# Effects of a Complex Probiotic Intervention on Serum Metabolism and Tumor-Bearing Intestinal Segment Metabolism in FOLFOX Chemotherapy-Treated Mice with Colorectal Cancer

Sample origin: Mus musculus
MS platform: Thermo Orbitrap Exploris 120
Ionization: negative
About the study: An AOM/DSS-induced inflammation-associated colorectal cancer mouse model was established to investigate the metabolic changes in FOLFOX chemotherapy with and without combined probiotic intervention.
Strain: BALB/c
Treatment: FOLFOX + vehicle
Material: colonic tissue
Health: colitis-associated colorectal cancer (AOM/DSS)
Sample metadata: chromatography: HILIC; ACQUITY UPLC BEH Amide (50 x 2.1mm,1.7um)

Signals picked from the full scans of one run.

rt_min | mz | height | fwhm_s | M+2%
0.91 | 320.072 | 9.1e5 | 4 | -
0.91 | 323.087 | 4.9e5 | 5 | -
0.91 | 469.256 | 2.1e5 | 9 | -
0.91 | 293.053 | 1.7e5 | 3 | -
0.91 | 317.098 | 1.6e5 | 4 | -
0.91 | 339.079 | 1.2e5 | 4 | -
0.91 | 87.012 | 1.1e5 | 9 | -
0.91 | 221.066 | 8.5e4 | 18 | -
0.91 | 270.985 | 8.1e4 | 16 | -
0.91 | 194.990 | 7.9e4 | 15 | -
0.92 | 205.028 | 3.0e5 | 19 | -
0.92 | 283.057 | 1.9e5 | 7 | -
0.92 | 290.986 | 1.2e5 | 18 | -
0.92 | 218.006 | 1.1e5 | 18 | -
0.92 | 286.057 | 9.6e4 | 13 | -
0.92 | 267.072 | 9.5e4 | 16 | -
0.92 | 211.021 | 7.8e4 | 10 | -
0.92 | 125.035 | 7.7e4 | 14 | -
0.92 | 204.953 | 6.8e4 | 10 | -
0.93 | 199.960 | 9.3e4 | 16 | -
0.93 | 228.160 | 8.7e4 | 10 | -
0.93 | 337.122 | 8.4e4 | 3 | -
0.93 | 382.049 | 7.7e4 | 7 | -
0.94 | 512.267 | 6.1e5 | 6 | -
0.94 | 222.963 | 1.1e5 | 12 | -
0.94 | 560.860 | 9.8e4 | 8 | -
0.96 | 255.011 | 2.1e5 | 19 | -
0.96 | 237.061 | 2.0e5 | 14 | -
0.96 | 97.029 | 1.7e5 | 12 | -
0.96 | 339.057 | 1.4e5 | 4 | -
0.96 | 459.909 | 1.2e5 | 12 | -
0.96 | 402.052 | 1.2e5 | 3 | -
0.96 | 105.019 | 9.9e4 | 14 | -
0.96 | 455.240 | 9.7e4 | 4 | -
0.96 | 413.289 | 7.9e4 | 10 | -
0.96 | 122.024 | 7.6e4 | 18 | -
0.96 | 166.983 | 7.3e4 | 20 | -
0.96 | 120.020 | 6.8e4 | 10 | -
0.97 | 240.035 | 4.8e5 | 15 | -
0.97 | 281.088 | 2.5e5 | 5 | -
